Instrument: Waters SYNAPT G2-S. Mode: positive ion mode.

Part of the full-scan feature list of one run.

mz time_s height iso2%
111.092 608 6.5e2 -
157.084 608 5.9e2 -
235.130 608 4.1e2 -
220.109 608 3.9e2 -
227.125 608 3.8e2 -
265.142 608 3.2e2 -
166.108 608 1.9e2 -
156.988 608 1.7e2 -
339.286 611 8.5e2 -
178.133 611 3.5e2 -
488.871 611 2.9e2 -
770.851 611 2.8e2 -
139.124 611 2.6e2 -
188.119 611 2.5e2 -
223.093 611 2.0e2 -
338.110 611 2.0e2 -
102.128 611 1.8e2 -
141.103 611 1.6e2 -
474.941 611 1.4e2 -
495.338 616 1.4e3 -
383.312 616 1.3e3 -
427.338 616 7.1e2 -
471.365 616 4.5e2 -
634.876 616 4.2e2 -
259.151 616 3.1e2 -
556.860 616 2.9e2 -
136.076 616 2.0e2 -
150.978 616 1.8e2 -
242.925 619 1.3e3 -
378.900 619 6.5e2 -
779.147 619 2.9e2 -
134.097 619 2.9e2 -
152.082 619 2.6e2 -
307.150 619 2.4e2 -
189.111 619 2.0e2 -
430.913 624 1.4e3 -
242.847 624 2.4e2 -
280.098 624 2.1e2 -
469.324 624 2.0e2 -
152.107 624 1.5e2 -
123.092 627 1.3e3 -
524.358 627 1.3e3 -
317.132 627 5.0e2 -
259.115 627 4.8e2 -
368.872 627 4.4e2 -
317.117 627 4.0e2 -
163.124 627 3.9e2 -
436.857 627 3.6e2 -
134.072 627 3.2e2 -
210.084 627 2.6e2 -
650.849 627 2.5e2 -
310.912 627 2.4e2 -
316.181 627 2.0e2 -
206.190 627 1.8e2 -
262.115 627 1.8e2 -
760.823 627 1.7e2 -
221.080 627 1.7e2 -
267.119 627 1.6e2 -
228.267 627 1.2e2 -
218.110 631 5.3e2 -
702.862 631 3.2e2 -
120.081 631 2.3e2 -
770.840 631 2.3e2 -
194.130 631 2.3e2 -
191.105 631 2.2e2 -
303.105 631 2.1e2 -
253.105 631 1.4e2 -
441.355 635 6.4e2 -
329.194 635 3.4e2 -
165.140 635 2.8e2 -
214.112 635 2.6e2 -
295.187 635 2.4e2 -
359.202 635 2.1e2 -
201.073 639 1.1e3 -
243.120 639 9.8e2 -
270.977 639 4.7e2 -
193.131 639 3.3e2 -
153.102 639 2.8e2 -
171.063 639 2.7e2 -
718.838 639 2.2e2 -
786.817 639 1.4e2 -
193.133 643 4.0e2 -
249.146 643 3.3e2 -
249.183 643 3.0e2 -
307.152 643 2.8e2 -
179.119 643 2.4e2 -
127.086 643 2.0e2 -
180.067 643 2.0e2 -
158.190 643 2.0e2 -
166.135 643 1.9e2 -
123.101 643 1.9e2 -
772.614 643 1.8e2 -
152.119 647 6.1e2 -
553.375 647 5.9e2 -
373.221 647 3.1e2 -
307.186 647 2.9e2 -
269.139 647 2.8e2 -
175.134 647 2.3e2 -
291.155 647 2.1e2 -
336.836 647 1.9e2 -
